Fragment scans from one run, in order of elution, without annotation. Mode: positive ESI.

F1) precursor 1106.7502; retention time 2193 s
[98.9848, 3] [103.9916, 3] [112.0509, 100] [159.1906, 3] [208.0714, 7] [599.3958, 4] [758.3674, 6] [784.8265, 4] [858.3875, 4] [875.2040, 4] [926.4373, 4] [992.7396, 4] [1106.7438, 16]

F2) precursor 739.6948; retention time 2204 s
[53.6757, 4] [75.6564, 4] [173.4046, 5] [177.3137, 4] [185.6796, 4] [185.7072, 12] [185.7231, 7] [447.6106, 5] [467.4090, 10] [481.6414, 5] [739.6909, 100]

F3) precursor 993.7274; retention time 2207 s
[107.1114, 5] [150.0935, 4] [184.8569, 8] [184.8722, 9] [184.8890, 6] [270.9748, 11] [288.9847, 18] [803.9297, 7] [993.7259, 100]

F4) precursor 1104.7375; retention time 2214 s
[112.0509, 100] [177.9436, 6] [281.6971, 6] [324.0589, 9] [445.8965, 6] [1104.7294, 27]

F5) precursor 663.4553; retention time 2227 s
[51.0736, 2] [66.0550, 2] [110.9074, 3] [174.7915, 2] [184.7890, 3] [184.8081, 2] [383.1429, 3] [439.2027, 23] [495.2662, 100] [551.3291, 71] [607.3909, 66] [663.4545, 54]

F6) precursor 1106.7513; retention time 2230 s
[112.0510, 100] [124.9561, 5] [208.0721, 7] [342.3044, 5] [369.4041, 5] [606.3264, 5]

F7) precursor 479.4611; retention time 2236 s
[81.0705, 10] [95.0863, 11] [107.0497, 8] [109.1015, 16] [111.1173, 9] [121.1022, 9] [123.1176, 10] [131.8461, 7] [135.1166, 7] [137.1324, 8] [161.1327, 9] [163.1488, 8] [184.7939, 12] [184.8096, 13] [226.1668, 7] [301.2880, 8] [368.0440, 7] [479.4623, 100]

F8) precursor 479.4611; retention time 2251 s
[81.0707, 8] [95.0861, 14] [97.1015, 6] [107.0497, 8] [109.1019, 17] [121.1014, 8] [123.1168, 6] [135.1176, 9] [149.0590, 6] [149.1330, 8] [177.1652, 7] [182.1460, 5] [217.1957, 8] [239.9291, 7] [244.2924, 7] [307.1789, 7] [334.1173, 6] [479.4615, 100]

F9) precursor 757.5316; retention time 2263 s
[70.9347, 7] [115.0162, 6] [179.2177, 5] [184.8174, 12] [184.8341, 11] [233.9454, 6] [241.8052, 6] [521.1473, 7] [638.0948, 6] [757.5304, 100]

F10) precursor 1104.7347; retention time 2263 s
[112.0508, 100] [139.1552, 5] [208.0730, 5] [324.0580, 8] [710.5195, 10] [884.1345, 6]

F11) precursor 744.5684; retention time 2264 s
[224.9020, 8] [238.1683, 8] [243.7762, 7] [268.7721, 7] [273.2979, 7] [275.8354, 7] [514.2296, 8] [532.8792, 8] [591.1829, 8] [636.1942, 8] [710.5037, 10] [744.5641, 100]

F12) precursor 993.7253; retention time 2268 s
[184.8892, 11] [184.9049, 10] [249.2532, 7] [270.9749, 11] [288.9851, 18] [543.6570, 6] [711.9543, 8] [864.5972, 8] [937.0770, 7] [993.7244, 100]

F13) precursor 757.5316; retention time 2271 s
[98.0118, 17] [184.8560, 57] [184.8716, 19] [249.2265, 20] [251.0802, 19] [342.0117, 18] [537.6790, 20] [651.5796, 18] [657.8884, 17] [757.5302, 100]

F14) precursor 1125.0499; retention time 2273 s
[158.8790, 2] [172.1777, 2] [177.0820, 3] [178.8474, 2] [184.7755, 3] [211.8581, 3] [360.3239, 18] [406.2751, 5] [406.3295, 100] [711.8270, 3] [741.7101, 81] [742.7118, 8] [753.3305, 3] [809.6191, 3]

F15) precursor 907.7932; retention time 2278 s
[138.0193, 5] [379.9726, 6] [647.1830, 6] [674.7402, 6] [755.9905, 6] [834.4448, 6] [907.7954, 100]

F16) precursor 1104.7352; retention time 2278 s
[112.0510, 100] [184.9761, 13] [184.9926, 18] [185.0154, 6] [338.3415, 28] [339.3460, 14] [487.9620, 8] [534.8385, 7] [632.5656, 7] [711.8105, 9] [1104.7343, 15]

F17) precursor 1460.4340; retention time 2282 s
[131.8430, 3] [153.0560, 3] [188.7839, 3] [741.7096, 100] [742.5883, 5] [742.7136, 95] [929.9864, 5] [1162.9120, 4]

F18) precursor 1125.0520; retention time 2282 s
[83.9624, 4] [105.0938, 4] [117.9473, 5] [184.9176, 7] [184.9328, 10] [184.9533, 7] [297.1098, 6] [325.4040, 5] [340.3473, 5] [360.3236, 25] [396.4524, 6] [406.3297, 100] [407.3309, 5] [678.8463, 6] [741.7102, 82] [871.8749, 6]

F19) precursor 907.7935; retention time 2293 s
[67.0832, 5] [99.1372, 5] [160.9727, 6] [437.9575, 6] [569.8516, 6] [732.1063, 6] [736.3244, 6] [907.7929, 100]

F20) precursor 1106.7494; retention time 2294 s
[83.9173, 5] [86.9596, 7] [112.0510, 100] [144.0513, 7] [208.0708, 10] [305.0449, 8] [353.3933, 7] [471.9292, 7] [608.2285, 8] [934.0036, 7]

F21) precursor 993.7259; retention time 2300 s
[136.1570, 6] [184.8440, 11] [184.8610, 8] [184.8819, 6] [270.9738, 13] [288.9856, 15] [343.2196, 6] [647.7281, 6] [676.1558, 7] [745.7440, 7] [851.9463, 8] [993.7267, 100]

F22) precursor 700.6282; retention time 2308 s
[55.0187, 25] [61.0882, 2] [71.0861, 2] [73.0291, 2] [79.1143, 2] [89.0061, 15] [105.0006, 3] [113.1425, 2] [115.0217, 15] [143.0163, 100] [161.0269, 6] [184.7760, 2] [238.1842, 2] [413.3085, 36] [431.3205, 3] [683.6021, 12]

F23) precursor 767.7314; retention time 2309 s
[57.0707, 8] [61.0115, 3] [69.0707, 8] [71.0864, 7] [83.0862, 4] [85.1017, 4] [95.0860, 4] [97.1018, 4] [121.0321, 29] [139.0424, 19] [184.8409, 5] [184.8577, 4] [338.3442, 6] [401.3447, 100] [419.3566, 8] [487.4208, 9] [669.2050, 3] [767.7305, 88]

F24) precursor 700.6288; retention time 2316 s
[55.0188, 28] [71.0863, 3] [73.0291, 3] [76.0833, 3] [89.0061, 17] [105.0011, 4] [115.0216, 21] [143.0163, 100] [161.0270, 8] [309.8817, 3] [413.3087, 33] [431.3200, 5] [683.6041, 15]

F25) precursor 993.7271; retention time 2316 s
[185.1860, 10] [185.2022, 12] [270.9735, 10] [288.9846, 20] [409.4226, 7] [550.3395, 8] [817.9929, 7] [993.7242, 100]

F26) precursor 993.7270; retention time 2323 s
[154.8462, 6] [184.8567, 10] [184.8716, 15] [221.0833, 6] [270.9754, 8] [288.9843, 17] [519.7526, 7] [588.6749, 7] [745.7401, 10] [796.7014, 10] [993.7292, 100]

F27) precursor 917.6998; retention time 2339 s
[76.9893, 6] [85.9955, 6] [126.1555, 7] [144.0993, 6] [184.7784, 7] [248.9328, 7] [322.7743, 7] [531.8525, 9] [607.1478, 6] [907.2708, 7] [917.6976, 100]

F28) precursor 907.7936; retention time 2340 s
[63.9812, 5] [160.9034, 6] [185.1927, 19] [242.8306, 7] [466.5378, 7] [567.2017, 8] [661.9499, 8] [907.7937, 100]

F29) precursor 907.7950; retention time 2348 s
[158.9032, 5] [185.2345, 20] [272.7127, 6] [907.7944, 100]

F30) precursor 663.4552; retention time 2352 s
[57.0707, 3] [159.1508, 3] [181.1026, 3] [383.1415, 5] [424.7017, 3] [439.2059, 21] [495.2665, 100] [551.3291, 67] [607.3914, 64] [663.4528, 52]

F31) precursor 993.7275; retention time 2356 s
[70.9158, 5] [121.9601, 7] [159.9116, 7] [184.9294, 8] [184.9435, 24] [184.9663, 11] [268.3213, 7] [270.9747, 14] [288.9843, 22] [406.6940, 7] [443.4941, 7] [638.1075, 10] [711.8757, 12] [993.7240, 100]

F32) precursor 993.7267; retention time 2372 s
[95.1122, 6] [184.8880, 10] [184.9034, 15] [184.9299, 7] [200.8527, 6] [256.1610, 6] [288.9854, 12] [408.3166, 6] [608.8820, 6] [805.4470, 7] [993.7244, 100]

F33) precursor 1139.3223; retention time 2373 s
[91.0576, 24] [223.0639, 20] [225.0433, 20] [239.0951, 21] [285.0102, 25] [286.0109, 19] [299.0621, 72] [300.0631, 19] [301.0606, 16] [355.0691, 100] [356.0714, 51] [357.0682, 26] [359.0280, 68] [360.0287, 17] [371.1006, 45] [373.0926, 16] [429.0878, 33] [1021.5878, 17]

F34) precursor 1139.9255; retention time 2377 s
[91.0579, 12] [184.7898, 5] [184.8069, 7] [285.0099, 15] [286.0129, 6] [299.0616, 17] [343.2695, 6] [355.0703, 30] [356.0709, 14] [357.0676, 8] [359.0269, 14] [371.1006, 13] [372.1033, 6] [383.7555, 7] [429.0894, 6] [602.3117, 5] [772.0461, 6] [1139.9253, 100]

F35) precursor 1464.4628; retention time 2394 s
[185.7885, 16] [185.8061, 10] [219.9982, 5] [223.1160, 5] [236.2841, 5] [294.2040, 5] [566.6482, 6] [587.7910, 7] [711.6679, 7] [743.6049, 8] [743.7252, 94] [744.7275, 100] [745.7370, 8] [772.9772, 6] [1024.1028, 6] [1140.3422, 6]

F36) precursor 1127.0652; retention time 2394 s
[184.7993, 8] [203.2250, 6] [248.8074, 6] [309.1493, 6] [360.3243, 25] [368.8953, 6] [405.4969, 7] [406.3292, 100] [469.7181, 6] [505.2254, 7] [601.4305, 6] [743.7242, 68] [1043.8856, 8]

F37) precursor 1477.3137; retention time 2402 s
[131.8927, 4] [167.8855, 5] [175.0878, 4] [184.8285, 8] [184.8448, 6] [533.9612, 5] [643.3781, 6] [743.7272, 100] [744.7278, 77] [1312.7815, 16] [1353.1869, 6]

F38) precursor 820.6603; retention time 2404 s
[57.0707, 3] [70.0660, 7] [81.0704, 3] [88.0764, 100] [88.1126, 4] [100.1125, 3] [109.1016, 3] [257.8649, 3] [521.4570, 13] [547.4703, 7] [549.4913, 22] [620.5438, 3]

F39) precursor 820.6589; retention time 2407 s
[66.9095, 5] [70.0661, 5] [81.0612, 4] [88.0764, 100] [89.0718, 4] [89.0796, 6] [100.9449, 4] [155.9337, 6] [169.8376, 4] [184.9429, 12] [359.8889, 5] [549.4916, 6] [550.4866, 14] [740.7971, 6]

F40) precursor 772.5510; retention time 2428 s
[57.0708, 20] [71.0864, 25] [85.1020, 17] [121.0319, 26] [122.0354, 7] [123.0279, 29] [139.0430, 10] [141.0389, 14] [293.8619, 7] [350.1234, 7] [401.3448, 16] [402.3480, 50] [403.3449, 100] [404.3452, 58] [421.3558, 13] [534.4958, 8] [582.2717, 7] [772.5541, 11]

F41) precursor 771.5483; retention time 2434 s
[57.0709, 21] [71.0864, 18] [85.1019, 16] [99.1173, 4] [121.0320, 38] [122.0353, 5] [123.0277, 8] [139.0427, 25] [141.0387, 11] [184.8562, 11] [401.3445, 50] [402.3480, 100] [403.3460, 80] [421.3617, 6] [450.1074, 4] [490.4378, 8] [491.4377, 9] [771.5445, 6]

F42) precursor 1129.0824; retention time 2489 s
[184.9142, 3] [184.9310, 2] [360.3239, 17] [406.3297, 100] [745.7410, 14] [780.5483, 2]

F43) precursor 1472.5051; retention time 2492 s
[283.2784, 3] [398.2833, 3] [401.9782, 4] [468.7441, 3] [550.6608, 3] [745.7405, 21] [746.7437, 65] [747.7484, 100] [748.7509, 66] [749.7544, 18] [1199.8425, 4] [1202.1614, 3] [1462.6033, 5]

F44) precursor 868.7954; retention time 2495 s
[69.0083, 4] [77.9601, 5] [83.0496, 13] [160.9294, 4] [166.1034, 5] [186.1659, 5] [507.2154, 5] [595.4452, 8] [595.5306, 100] [710.5988, 10] [725.4003, 5] [833.7565, 11]

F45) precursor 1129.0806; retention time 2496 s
[184.9168, 3] [360.3242, 23] [406.3296, 100] [407.3336, 2] [745.7407, 14]

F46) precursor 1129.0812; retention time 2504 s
[185.0837, 2] [185.0994, 2] [360.3242, 21] [406.3295, 100] [407.3318, 2] [745.7408, 16]

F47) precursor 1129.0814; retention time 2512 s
[185.0859, 3] [185.1053, 3] [360.3241, 22] [406.3297, 100] [745.7411, 16]

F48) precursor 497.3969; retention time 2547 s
[50.9462, 4] [103.0197, 7] [179.9794, 6] [200.0338, 6] [308.8020, 6] [497.3959, 100]

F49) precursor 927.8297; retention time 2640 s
[70.4717, 6] [91.3124, 24] [118.3814, 6] [187.2562, 11] [187.2767, 18] [187.2931, 13] [202.9018, 6] [487.6574, 5] [927.8262, 100]

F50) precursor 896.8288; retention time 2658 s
[62.9079, 2] [71.0863, 4] [83.0498, 15] [99.9656, 3] [109.1501, 2] [185.0173, 3] [185.0321, 10] [247.1300, 3] [282.8931, 3] [385.3328, 3] [455.0116, 3] [595.5301, 46] [623.5609, 100] [748.1891, 3] [861.7880, 19]

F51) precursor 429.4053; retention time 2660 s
[80.0809, 6] [85.1224, 7] [184.9640, 12] [184.9799, 14] [258.7786, 8] [321.3146, 11] [338.3414, 100]

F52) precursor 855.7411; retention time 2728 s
[131.8649, 5] [207.2119, 5] [443.2269, 5] [444.0709, 5] [517.2541, 5] [551.5045, 6] [584.5410, 5] [599.5021, 12] [605.3347, 6] [855.7410, 100]

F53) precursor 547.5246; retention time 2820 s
[53.9235, 5] [53.9262, 5] [57.0707, 11] [68.9197, 5] [107.0496, 95] [112.9913, 5] [149.0599, 100] [157.8492, 6] [167.0707, 58] [184.9872, 13] [185.0052, 13] [233.2216, 6] [249.2963, 8] [419.3531, 73] [475.4152, 28] [543.3053, 6] [547.5287, 28]

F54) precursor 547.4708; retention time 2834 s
[57.0709, 6] [60.9226, 4] [107.0496, 83] [109.0338, 5] [131.9036, 8] [149.0601, 100] [163.1120, 10] [167.0705, 33] [194.7893, 6] [196.9986, 6] [252.0496, 6] [310.9529, 6] [325.8500, 6] [419.3517, 48] [443.0780, 6] [443.3169, 8] [475.4132, 20]

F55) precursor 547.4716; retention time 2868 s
[53.9520, 6] [57.0709, 10] [70.9226, 6] [107.0496, 84] [149.0601, 100] [167.0707, 48] [210.1866, 8] [291.9945, 6] [350.1055, 8] [419.3518, 59] [443.3294, 8] [475.4138, 17] [479.8286, 7]

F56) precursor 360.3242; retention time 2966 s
[58.8911, 5] [68.9800, 5] [79.0276, 5] [79.8855, 6] [79.9634, 6] [93.8920, 7] [114.9906, 6] [196.8542, 7] [325.6716, 6] [360.3254, 100]

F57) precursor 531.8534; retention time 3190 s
[54.0234, 5] [57.0707, 8] [107.0497, 84] [149.0598, 100] [150.0628, 8] [163.1118, 17] [167.0707, 26] [170.8483, 8] [181.9952, 8] [184.8214, 9] [184.8357, 16] [184.8581, 6] [419.3533, 21] [450.5246, 8]

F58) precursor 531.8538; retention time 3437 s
[59.9797, 5] [68.9170, 6] [107.0497, 72] [137.0291, 7] [143.0173, 7] [149.0598, 100] [163.1118, 16] [167.0706, 28] [184.8223, 14] [340.8767, 10] [419.3498, 10]

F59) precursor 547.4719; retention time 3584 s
[55.0771, 6] [57.0708, 8] [66.8874, 6] [103.0389, 6] [107.0495, 96] [149.0599, 100] [150.1193, 6] [163.1114, 9] [167.0704, 42] [177.9611, 6] [178.0803, 7] [186.7931, 10] [186.8112, 21] [186.8254, 8] [287.7545, 6] [342.7092, 14] [419.3518, 57] [475.4145, 31]

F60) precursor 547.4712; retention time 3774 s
[51.0712, 4] [57.0708, 5] [107.0497, 72] [130.9705, 6] [149.0599, 100] [163.1113, 12] [167.0702, 42] [376.9550, 6] [419.3515, 55] [436.6553, 7] [475.4123, 14] [539.6241, 6]

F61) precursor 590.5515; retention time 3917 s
[60.0818, 100] [110.8604, 7] [186.8726, 12] [186.8913, 24] [186.9060, 15] [223.9538, 7] [301.7987, 8]

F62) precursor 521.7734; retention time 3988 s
[69.0742, 5] [110.6117, 6] [159.8805, 8] [184.5067, 12] [184.5228, 11] [330.8444, 100]

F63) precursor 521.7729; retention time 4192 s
[55.2057, 6] [55.2163, 7] [66.1722, 6] [70.8959, 8] [78.6027, 7] [81.4186, 8] [86.3416, 7] [131.8323, 8] [159.6595, 7] [169.5759, 6] [172.5698, 6] [186.4175, 10] [186.4394, 16] [186.4542, 11] [214.2959, 6] [308.4018, 6] [326.5138, 7] [330.8449, 100]

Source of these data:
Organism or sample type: Halapricum desulfurican
Instrument: Q Exactive
Study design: Intact polar lipids of haloarchaea isolated from hypersaline lakes were profiled by LC-MS/MS. Each species or strain was run once, so the design compares organisms without replicates.
Strain: HSR12-1
Material: archaeal cells, intact polar lipids
Dataset: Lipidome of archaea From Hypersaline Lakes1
